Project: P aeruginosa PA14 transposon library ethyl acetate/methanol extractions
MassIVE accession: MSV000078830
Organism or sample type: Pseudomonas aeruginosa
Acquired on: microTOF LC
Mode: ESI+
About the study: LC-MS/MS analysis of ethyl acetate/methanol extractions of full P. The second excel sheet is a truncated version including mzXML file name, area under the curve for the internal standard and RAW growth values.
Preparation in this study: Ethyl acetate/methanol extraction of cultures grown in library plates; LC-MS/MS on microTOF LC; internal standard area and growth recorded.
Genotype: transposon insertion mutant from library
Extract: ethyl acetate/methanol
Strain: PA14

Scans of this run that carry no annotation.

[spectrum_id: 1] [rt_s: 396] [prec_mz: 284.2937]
88.077, 8
102.093, 7
105.047, 6
128.057, 7
144.084, 8
146.061, 17
147.068, 11
157.100, 7
175.061, 14
176.063, 8
180.078, 8
181.081, 15
183.067, 16
186.054, 77
188.059, 7
200.078, 17
214.076, 7
226.097, 45
227.101, 12
266.118, 11
282.156, 39
284.293, 100
END

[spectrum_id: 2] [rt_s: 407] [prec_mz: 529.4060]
137.134, 8
205.043, 5
229.161, 7
270.188, 8
282.254, 7
396.979, 9
419.202, 7
489.402, 7
498.297, 7
499.351, 14
525.706, 5
526.532, 5
527.282, 8
527.395, 9
529.403, 100
END

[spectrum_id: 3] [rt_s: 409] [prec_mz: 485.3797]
177.071, 7
223.141, 8
269.173, 5
286.186, 8
357.126, 5
440.382, 6
454.145, 7
463.264, 5
467.362, 5
469.031, 10
470.993, 7
483.349, 4
485.380, 100
END

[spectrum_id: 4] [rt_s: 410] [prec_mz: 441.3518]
114.092, 8
160.102, 6
172.169, 7
200.134, 8
215.131, 10
263.173, 9
271.048, 6
297.181, 9
327.013, 8
328.178, 8
346.225, 8
398.313, 9
399.272, 4
401.283, 14
402.382, 7
403.305, 12
419.293, 9
438.392, 6
439.286, 8
439.495, 6
441.352, 100
END

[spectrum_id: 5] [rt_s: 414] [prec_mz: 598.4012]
123.093, 9
175.058, 8
220.180, 11
245.118, 12
247.901, 7
248.031, 10
256.154, 12
256.259, 8
268.128, 7
283.250, 6
314.231, 7
328.109, 10
344.176, 7
365.133, 10
417.311, 7
507.301, 8
553.412, 8
563.882, 8
574.298, 7
594.312, 7
595.393, 7
598.398, 100
END

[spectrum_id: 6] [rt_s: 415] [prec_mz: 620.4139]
110.104, 6
119.088, 9
135.082, 8
177.109, 7
197.000, 7
260.156, 13
281.173, 11
289.908, 15
291.135, 6
377.216, 6
391.196, 6
457.316, 11
499.350, 6
523.260, 7
531.325, 6
557.197, 10
617.421, 10
620.412, 100
END

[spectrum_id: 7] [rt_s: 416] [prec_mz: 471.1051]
86.091, 12
116.052, 22
131.089, 5
162.060, 7
171.876, 7
172.114, 100
173.124, 8
176.063, 5
195.134, 8
251.042, 5
261.150, 8
268.159, 8
286.025, 5
288.031, 12
357.271, 6
368.355, 6
380.131, 7
422.235, 7
428.307, 5
429.277, 7
433.255, 6
468.350, 6
END

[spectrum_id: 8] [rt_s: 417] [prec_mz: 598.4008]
70.061, 6
124.092, 8
177.105, 5
180.977, 8
188.103, 13
260.162, 9
268.118, 4
273.119, 4
377.221, 7
391.159, 6
496.719, 8
497.373, 5
564.489, 5
596.296, 9
598.398, 100
END

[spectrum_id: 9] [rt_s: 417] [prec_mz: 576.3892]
73.026, 9
124.078, 9
144.072, 18
197.045, 11
240.154, 8
263.111, 11
313.170, 8
333.174, 9
365.182, 8
368.136, 9
368.258, 11
376.400, 9
426.845, 19
445.346, 11
466.123, 8
479.065, 9
479.246, 11
529.549, 8
537.322, 12
543.248, 9
544.185, 11
576.388, 100
END

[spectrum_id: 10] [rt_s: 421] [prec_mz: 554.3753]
137.134, 10
144.072, 12
166.085, 11
190.075, 9
201.155, 8
209.133, 8
225.069, 9
251.123, 10
262.005, 10
274.153, 8
282.886, 11
353.246, 7
421.240, 10
462.277, 7
489.402, 8
517.372, 9
550.625, 20
551.380, 12
551.626, 55
552.407, 17
552.656, 7
554.375, 100
END

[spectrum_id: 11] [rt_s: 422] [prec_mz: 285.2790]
120.043, 5
147.064, 8
154.126, 6
167.072, 5
170.059, 5
174.052, 14
175.061, 62
176.063, 8
184.075, 12
186.053, 100
187.057, 15
188.069, 21
189.073, 5
196.079, 5
198.093, 9
199.135, 5
200.067, 9
201.075, 16
201.200, 5
202.079, 5
214.088, 6
226.160, 5
END

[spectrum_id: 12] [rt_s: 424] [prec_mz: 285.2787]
115.050, 5
130.062, 6
146.056, 6
147.064, 6
162.052, 5
174.054, 18
175.060, 67
176.071, 13
184.068, 7
185.170, 4
186.054, 100
187.060, 13
188.070, 39
200.101, 5
201.079, 18
202.086, 16
214.075, 3
240.174, 5
END

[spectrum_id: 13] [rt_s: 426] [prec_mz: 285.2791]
103.096, 4
104.050, 4
144.080, 4
146.061, 18
147.067, 7
159.063, 5
172.069, 4
174.051, 8
175.061, 65
175.793, 4
176.074, 5
184.077, 4
186.053, 100
187.057, 9
188.068, 18
189.072, 5
200.068, 9
201.078, 5
202.084, 13
213.135, 4
230.146, 3
242.094, 4
END

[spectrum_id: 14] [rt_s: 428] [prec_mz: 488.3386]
179.113, 22
191.052, 21
198.093, 26
238.075, 30
258.151, 25
262.130, 34
263.090, 24
265.121, 27
291.125, 21
293.130, 21
293.283, 30
328.294, 22
361.191, 29
362.212, 100
363.211, 46
402.245, 62
412.923, 21
417.256, 27
459.309, 29
462.347, 30
485.374, 34
486.359, 54
END

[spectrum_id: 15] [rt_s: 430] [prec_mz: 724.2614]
260.169, 4
319.142, 4
333.032, 5
349.061, 3
353.294, 4
359.048, 9
361.047, 7
367.060, 6
399.071, 12
415.103, 8
627.167, 3
667.196, 24
668.201, 9
669.195, 11
683.230, 100
684.234, 28
685.229, 50
686.235, 10
END

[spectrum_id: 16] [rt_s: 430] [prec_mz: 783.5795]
301.132, 6
393.297, 100
394.299, 22
395.300, 4
413.264, 65
414.269, 13
END

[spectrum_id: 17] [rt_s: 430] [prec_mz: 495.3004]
90.972, 4
151.079, 6
195.099, 4
209.152, 6
239.128, 5
260.164, 5
269.173, 7
277.200, 4
323.106, 5
402.305, 5
429.284, 8
453.295, 7
468.851, 5
478.214, 5
492.435, 5
493.472, 5
495.294, 100
END

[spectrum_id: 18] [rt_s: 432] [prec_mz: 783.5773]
189.004, 5
301.142, 4
302.142, 4
391.340, 3
393.298, 100
394.304, 30
395.313, 3
411.332, 3
413.264, 96
414.269, 27
415.273, 6
779.569, 8
780.614, 3
END

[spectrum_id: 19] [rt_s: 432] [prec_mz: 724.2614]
223.055, 5
260.171, 4
333.028, 4
359.042, 9
378.055, 4
383.323, 4
399.082, 5
403.111, 4
415.105, 5
417.105, 7
433.115, 4
549.213, 4
605.274, 4
611.149, 3
637.281, 4
667.204, 16
668.205, 4
669.190, 12
683.232, 100
684.232, 40
685.230, 43
686.228, 9
END

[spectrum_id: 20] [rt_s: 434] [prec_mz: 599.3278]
175.058, 1
180.069, 1
235.104, 1
248.955, 1
258.146, 2
260.164, 23
261.164, 5
274.870, 1
283.272, 1
286.161, 1
315.214, 1
317.118, 1
317.311, 1
319.142, 1
324.229, 1
365.766, 1
420.887, 1
466.191, 1
509.773, 1
517.748, 1
596.412, 1
599.324, 100
END

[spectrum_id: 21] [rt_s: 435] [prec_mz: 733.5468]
112.126, 6
162.994, 5
181.045, 6
187.160, 5
219.896, 8
258.148, 8
260.159, 8
261.160, 6
267.210, 7
274.173, 6
286.170, 10
316.222, 6
324.390, 10
342.310, 7
343.243, 5
393.330, 8
394.320, 14
395.336, 10
396.297, 5
397.347, 5
686.818, 7
733.539, 100
END

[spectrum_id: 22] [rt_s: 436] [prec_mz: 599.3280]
87.039, 1
89.055, 1
97.065, 1
133.082, 1
215.074, 1
216.104, 1
228.110, 1
259.146, 1
260.162, 9
261.163, 1
281.152, 1
287.190, 1
303.244, 1
309.211, 1
331.326, 1
392.761, 1
505.277, 1
575.536, 1
587.031, 1
596.267, 1
597.442, 1
599.325, 100
END

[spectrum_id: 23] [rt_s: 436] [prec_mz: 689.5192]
97.002, 3
108.080, 3
133.082, 3
163.149, 4
175.058, 4
186.054, 3
201.091, 3
260.165, 16
261.170, 7
270.188, 6
286.182, 4
288.201, 9
304.177, 3
353.294, 3
361.306, 4
405.315, 4
478.395, 5
553.352, 3
560.346, 4
686.431, 3
687.489, 3
689.518, 100
END

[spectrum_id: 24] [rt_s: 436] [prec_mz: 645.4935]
175.058, 3
260.168, 13
261.166, 7
272.161, 2
329.207, 3
391.297, 3
599.339, 3
601.338, 81
602.343, 43
603.340, 16
604.340, 5
645.491, 100
END

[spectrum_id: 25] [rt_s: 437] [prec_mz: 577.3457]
95.082, 6
251.040, 9
259.046, 7
315.112, 30
337.101, 16
353.092, 22
390.188, 7
393.154, 29
394.164, 6
409.152, 23
410.157, 7
449.221, 74
450.224, 13
465.218, 63
466.219, 32
467.238, 7
505.282, 100
506.287, 16
521.261, 12
561.346, 7
575.387, 6
577.339, 9
END

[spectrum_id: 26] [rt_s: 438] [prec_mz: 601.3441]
260.164, 1
575.414, 1
598.390, 1
599.326, 20
601.342, 100
END

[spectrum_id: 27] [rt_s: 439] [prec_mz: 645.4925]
260.161, 7
261.171, 4
601.340, 100
602.341, 54
603.341, 12
645.492, 10
END

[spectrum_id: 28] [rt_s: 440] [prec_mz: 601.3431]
98.983, 1
99.110, 2
101.055, 2
109.103, 2
121.072, 1
195.134, 1
217.126, 1
260.173, 1
261.181, 2
272.088, 1
272.172, 1
288.197, 5
289.192, 1
309.133, 2
314.201, 1
328.165, 2
431.479, 2
505.291, 1
506.284, 2
554.387, 1
599.329, 22
601.341, 100
END

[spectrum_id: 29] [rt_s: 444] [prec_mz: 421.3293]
93.069, 29
107.088, 36
149.024, 100
150.027, 29
173.132, 30
236.142, 22
253.026, 23
260.152, 37
295.185, 30
391.260, 22
393.280, 41
403.342, 35
405.355, 23
407.297, 83
418.359, 30
419.344, 49
421.330, 78
END

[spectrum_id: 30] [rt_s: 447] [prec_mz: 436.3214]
81.063, 7
159.080, 6
301.250, 5
377.274, 3
380.261, 9
381.264, 6
391.235, 8
393.318, 6
407.257, 5
421.293, 7
433.360, 4
436.317, 100
END
